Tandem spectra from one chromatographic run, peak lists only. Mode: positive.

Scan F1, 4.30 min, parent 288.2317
64.0253 (5)  70.9712 (5)  84.9597 (7)  90.9767 (63)  171.8690 (6)
190.1594 (55)  220.9354 (7)  237.9089 (8)  242.9067 (8)  288.2319 (100)

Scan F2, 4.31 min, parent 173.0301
90.9031 (4)  99.0033 (10)  122.0192 (56)  125.9607 (4)  130.9662 (4)
131.9294 (3)  132.0035 (16)  148.9768 (12)  149.9403 (9)  150.0142 (100)

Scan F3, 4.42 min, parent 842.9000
70.0654 (36)  72.0810 (34)  84.0809 (14)  86.0965 (40)  87.0552 (24)
110.0714 (10)  120.0807 (97)  129.1022 (13)  136.0758 (100)  675.6757 (8)

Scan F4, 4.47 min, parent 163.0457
80.9453 (9)  84.9598 (39)  102.9702 (14)  105.0334 (56)  116.9660 (25)
120.9805 (5)  138.0342 (9)  139.9820 (61)  140.0298 (100)  163.0458 (51)

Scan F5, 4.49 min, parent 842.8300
70.0654 (26)  72.0811 (22)  84.0809 (23)  86.0963 (56)  87.0552 (12)
110.0714 (26)  120.0807 (74)  129.1022 (7)  136.0757 (100)  606.2026 (7)

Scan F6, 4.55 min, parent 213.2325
83.0218 (3)  88.0757 (23)  129.1382 (4)  131.9301 (4)  149.9404 (18)
162.9703 (3)  213.2324 (100)

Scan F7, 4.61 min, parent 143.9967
56.9652 (14)  70.0128 (13)  79.0180 (100)  84.9598 (62)  88.0232 (76)
97.0285 (4)  102.9702 (18)  120.9807 (9)  121.9661 (15)  122.0192 (27)

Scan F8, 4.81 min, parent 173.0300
90.9035 (6)  99.0032 (12)  122.0192 (61)  125.9613 (4)  130.9666 (5)
131.9296 (4)  132.0036 (18)  148.9774 (8)  149.9404 (16)  150.0142 (100)

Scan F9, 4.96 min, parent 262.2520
84.9599 (5)  90.9767 (14)  178.1591 (20)  196.9976 (4)  262.2528 (100)

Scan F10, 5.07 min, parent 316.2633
53.0612 (4)  79.9598 (6)  81.1069 (6)  154.0062 (6)  173.1134 (7)
218.1909 (35)  232.9283 (13)  316.2629 (100)

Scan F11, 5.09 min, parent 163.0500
84.9598 (35)  100.0245 (9)  102.9703 (12)  105.0336 (62)  113.9638 (15)
116.9660 (18)  131.9739 (9)  139.9823 (41)  140.0299 (100)  140.9722 (8)

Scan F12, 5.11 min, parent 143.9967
56.9653 (14)  62.9294 (6)  70.0128 (12)  79.0180 (100)  84.9598 (40)
88.0232 (69)  102.9702 (11)  120.9808 (6)  121.9661 (44)  122.0192 (21)

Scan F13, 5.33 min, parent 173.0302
90.9032 (14)  99.0033 (12)  122.0192 (64)  130.9664 (3)  131.9297 (10)
132.0036 (17)  148.9770 (9)  149.9405 (42)  150.0143 (100)  173.0300 (2)

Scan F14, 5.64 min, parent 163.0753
72.9374 (7)  84.9598 (31)  100.0242 (16)  105.0336 (93)  113.9638 (38)
116.9659 (12)  131.9739 (25)  139.9821 (38)  140.0299 (100)  163.0759 (26)

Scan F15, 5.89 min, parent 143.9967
56.9653 (14)  62.9295 (6)  70.0128 (11)  79.0181 (100)  84.9599 (21)
88.0232 (71)  97.0285 (4)  102.9703 (6)  121.9662 (42)  122.0193 (9)

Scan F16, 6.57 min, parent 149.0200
67.9351 (16)  86.0257 (3)  105.0334 (46)  121.0284 (19)  122.0196 (5)
124.9678 (3)  126.9719 (15)  140.9509 (8)  144.9823 (10)  149.0234 (100)

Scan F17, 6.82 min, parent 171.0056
90.9031 (19)  99.0033 (13)  102.9481 (3)  122.0192 (68)  131.9299 (14)
132.0035 (25)  148.9775 (13)  149.9402 (63)  150.0141 (100)  155.9748 (5)

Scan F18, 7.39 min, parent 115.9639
56.0499 (10)  59.0608 (10)  60.0448 (10)  70.0654 (100)  71.0292 (10)
72.0281 (27)  73.0763 (17)  74.9377 (30)  92.9481 (12)  115.9640 (8)

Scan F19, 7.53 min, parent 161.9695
72.9373 (26)  83.0605 (26)  100.0243 (31)  105.0335 (100)  113.9637 (72)
123.0917 (9)  131.9745 (43)  140.9721 (11)  147.0913 (11)  148.0871 (12)

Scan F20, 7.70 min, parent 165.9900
83.0605 (7)  84.9598 (100)  102.9702 (27)  115.9640 (7)  120.9808 (15)
124.0869 (24)  125.0822 (8)  142.9668 (13)  143.9967 (8)  148.0869 (5)

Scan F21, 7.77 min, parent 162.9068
67.9508 (3)  72.9373 (6)  105.0334 (100)  113.9638 (8)  116.9722 (6)
121.9563 (4)  122.0711 (5)  131.9741 (12)

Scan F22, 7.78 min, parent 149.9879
67.9352 (100)  87.0040 (51)  105.0336 (20)  109.0760 (19)  110.0839 (13)
113.9637 (17)  126.9719 (83)  140.9511 (51)  144.9825 (59)  146.9742 (19)

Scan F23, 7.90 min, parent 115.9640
56.0500 (14)  59.0609 (13)  60.0450 (13)  70.0655 (100)  72.0281 (17)
73.0763 (22)  74.0604 (3)  74.9378 (29)  81.0334 (5)  92.9482 (14)

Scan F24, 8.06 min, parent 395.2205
116.9720 (39)  116.9843 (27)  158.9958 (32)  173.0104 (63)  174.9899 (68)
177.0050 (49)  189.0059 (83)  313.1675 (31)  331.1773 (100)  349.1884 (68)

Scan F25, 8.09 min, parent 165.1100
59.0609 (17)  83.0605 (56)  107.0604 (24)  115.9641 (35)  124.0870 (100)
125.0822 (21)  133.9745 (14)  142.9670 (42)  148.0869 (36)  165.1138 (55)

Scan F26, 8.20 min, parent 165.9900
83.0604 (31)  84.9597 (66)  102.9702 (17)  115.9642 (14)  120.9809 (10)
124.0869 (100)  125.0711 (9)  125.0821 (38)  142.9669 (23)  148.0869 (16)

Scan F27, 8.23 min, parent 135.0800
91.0006 (85)  93.0448 (96)  94.0526 (77)  95.0605 (33)  96.0682 (13)
100.0058 (61)  108.0684 (14)  109.0759 (20)  121.9567 (16)  135.0792 (100)

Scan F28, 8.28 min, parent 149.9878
67.0294 (100)  67.9352 (22)  87.0041 (14)  105.0334 (9)  108.0685 (19)
109.0761 (24)  110.0839 (16)  126.9720 (20)  140.9514 (15)  144.9832 (13)

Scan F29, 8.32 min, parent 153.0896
88.0043 (100)  89.0020 (91)  97.0095 (71)  98.0072 (63)  100.0142 (25)
110.0713 (21)  111.0202 (21)  111.0791 (49)  115.9641 (22)  117.9594 (19)

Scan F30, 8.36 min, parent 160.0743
68.0496 (6)  79.0292 (21)  81.0449 (5)  93.0449 (24)  117.9796 (5)
120.0555 (100)  121.0637 (74)  134.0715 (12)  138.0664 (43)  160.0742 (18)

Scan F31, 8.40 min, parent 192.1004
108.0555 (27)  110.0714 (10)  122.0712 (13)  123.0789 (22)  123.9643 (7)
134.0708 (8)  149.0822 (100)  150.1026 (11)  151.0978 (23)  163.0987 (8)

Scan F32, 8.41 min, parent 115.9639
56.0499 (24)  59.0608 (17)  60.0448 (10)  70.0654 (100)  72.0810 (38)
73.0763 (49)  74.0602 (21)  75.0554 (25)  98.0600 (10)  100.0393 (33)

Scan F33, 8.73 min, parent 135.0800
84.0319 (10)  91.0006 (10)  93.0448 (100)  94.0526 (75)  95.0604 (31)
96.0682 (11)  100.0057 (9)  108.0682 (12)  109.0761 (19)  135.0792 (85)

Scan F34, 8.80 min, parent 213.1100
87.0223 (6)  88.0758 (35)  131.8423 (6)  131.9297 (11)  149.9406 (68)
213.1131 (100)

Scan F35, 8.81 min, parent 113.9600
54.0343 (11)  70.0654 (5)  71.0607 (12)  72.0685 (2)  72.0810 (5)
83.0605 (100)  84.0638 (8)  95.0604 (4)  96.0808 (5)

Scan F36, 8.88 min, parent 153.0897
88.0042 (36)  89.0019 (38)  95.0603 (12)  97.0095 (28)  98.0072 (27)
110.0712 (48)  111.0791 (100)  111.0909 (21)  112.0871 (51)  136.0869 (14)

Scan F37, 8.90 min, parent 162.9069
72.9375 (7)  105.0335 (100)  113.9633 (27)  121.0761 (8)  122.0714 (50)
122.0959 (10)  123.0790 (10)  131.9743 (11)  135.0906 (7)  136.0866 (11)

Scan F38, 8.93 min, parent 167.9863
84.9597 (50)  86.0600 (22)  109.0760 (50)  117.9594 (24)  124.0868 (38)
125.0821 (100)  125.0905 (27)  126.0661 (37)  126.0773 (26)  126.1025 (20)

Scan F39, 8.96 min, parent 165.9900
59.0608 (8)  83.0605 (28)  107.0604 (9)  115.9639 (6)  124.0869 (100)
125.0708 (9)  125.0819 (37)  142.9670 (7)  148.0868 (23)  149.0820 (7)

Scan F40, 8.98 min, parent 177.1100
58.0657 (8)  88.0216 (24)  94.9000 (8)  119.0494 (33)  135.0914 (17)
135.9265 (18)  136.0869 (25)  153.9369 (74)  171.9473 (9)  177.1140 (100)

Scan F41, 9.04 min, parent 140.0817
57.0452 (6)  58.0292 (15)  71.0606 (3)  81.0447 (2)  95.0604 (3)
98.0712 (100)  99.0552 (36)  116.9718 (10)  122.0712 (60)  140.0817 (76)

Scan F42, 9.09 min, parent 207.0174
83.0605 (14)  115.9640 (100)  122.0709 (21)  124.0871 (16)  133.9747 (40)
148.0871 (13)  163.0980 (12)  165.1140 (21)  165.9908 (9)  184.0018 (13)

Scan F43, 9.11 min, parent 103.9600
58.0656 (12)  59.0608 (100)  60.0642 (8)  61.0401 (2)  62.9295 (13)
64.0186 (19)  85.0762 (6)  86.0599 (7)

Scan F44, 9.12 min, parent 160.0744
68.0498 (14)  79.0292 (30)  80.0371 (12)  93.0448 (27)  120.0557 (100)
121.0637 (74)  133.0634 (11)  134.0713 (14)  138.0661 (44)  160.0743 (18)

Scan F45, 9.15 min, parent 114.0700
54.0343 (11)  56.0500 (2)  70.0654 (3)  71.0606 (12)  73.0763 (3)
83.0605 (100)  84.0638 (7)  95.0604 (3)

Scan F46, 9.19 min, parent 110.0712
68.0498 (8)  69.0450 (19)  70.0654 (5)  83.0605 (4)  87.0041 (46)
88.0042 (15)  93.0447 (3)  96.0092 (5)  97.0095 (9)  110.0712 (100)

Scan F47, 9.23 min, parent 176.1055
82.0526 (60)  93.0447 (8)  94.0525 (23)  95.0604 (30)  108.0681 (12)
134.0712 (54)  135.0790 (100)  153.0896 (8)  161.0822 (13)  176.1056 (80)

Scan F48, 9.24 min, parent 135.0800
68.0499 (11)  84.0318 (11)  93.0447 (100)  94.0526 (73)  95.0604 (44)
96.0682 (20)  107.0604 (6)  108.0682 (20)  109.0760 (27)  135.0789 (91)

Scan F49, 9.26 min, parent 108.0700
66.0341 (7)  67.0294 (6)  67.0419 (28)  68.0497 (9)  80.0496 (9)
81.0574 (10)  82.0527 (2)  86.0064 (2)  93.0447 (10)  108.0681 (100)

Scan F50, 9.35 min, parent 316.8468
80.9479 (100)  90.9762 (10)  283.9731 (8)

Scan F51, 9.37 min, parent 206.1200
115.9639 (46)  122.0713 (100)  123.0791 (48)  137.0820 (39)  150.0663 (34)
163.0977 (67)  164.0928 (61)  165.0897 (34)  165.1129 (42)  206.1165 (72)

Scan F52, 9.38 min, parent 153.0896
70.0654 (8)  83.0604 (9)  85.0761 (6)  95.0603 (10)  110.0713 (40)
111.0792 (100)  111.0907 (15)  112.0871 (43)  124.0869 (8)  136.0869 (13)

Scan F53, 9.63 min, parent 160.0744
68.0498 (14)  79.0292 (36)  80.0370 (14)  93.0447 (25)  120.0556 (100)
121.0636 (61)  133.0635 (9)  134.0715 (11)  138.0662 (27)  160.0743 (11)

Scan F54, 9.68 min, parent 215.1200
68.0498 (6)  92.0369 (15)  132.0557 (20)  133.0636 (35)  134.0711 (15)
150.1024 (15)  173.0822 (100)  174.0904 (66)  175.0971 (10)  188.1052 (5)

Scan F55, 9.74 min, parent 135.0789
68.0498 (12)  84.0319 (11)  93.0447 (100)  94.0526 (76)  95.0604 (48)
96.0682 (27)  107.0604 (7)  108.0682 (22)  109.0761 (26)  135.0791 (91)

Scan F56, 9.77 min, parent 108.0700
56.0499 (1)  66.0342 (20)  67.0294 (7)  67.0419 (21)  68.0498 (9)
80.0496 (7)  81.0574 (10)  82.0527 (1)  93.0447 (11)  108.0681 (100)

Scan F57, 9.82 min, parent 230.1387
106.0397 (26)  130.9666 (6)  147.0666 (67)  147.0786 (17)  165.9626 (9)
187.0984 (26)  188.0925 (20)  188.1066 (100)  189.1099 (18)  230.1413 (7)

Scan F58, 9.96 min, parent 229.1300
65.0264 (5)  106.0399 (35)  106.0525 (5)  119.9753 (5)  147.0665 (72)
147.0789 (16)  161.0823 (4)  187.0978 (45)  188.0923 (15)  188.1062 (100)

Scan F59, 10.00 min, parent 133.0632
52.0187 (4)  65.0263 (26)  89.0019 (10)  92.0368 (22)  93.0447 (14)
98.0072 (8)  105.0446 (5)  106.0525 (11)  107.0603 (5)  133.0634 (100)

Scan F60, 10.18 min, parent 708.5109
57.0702 (12)  383.1409 (30)  439.2035 (71)  440.2062 (22)  495.2654 (100)
496.2701 (35)  551.3267 (57)  552.3351 (22)  607.3937 (44)  663.4510 (27)

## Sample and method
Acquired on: Q Exactive
Study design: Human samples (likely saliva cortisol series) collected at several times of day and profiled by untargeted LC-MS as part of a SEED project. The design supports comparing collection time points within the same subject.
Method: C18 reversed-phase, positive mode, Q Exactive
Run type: blank
Dataset: SEED - - part 1 Jan 2018
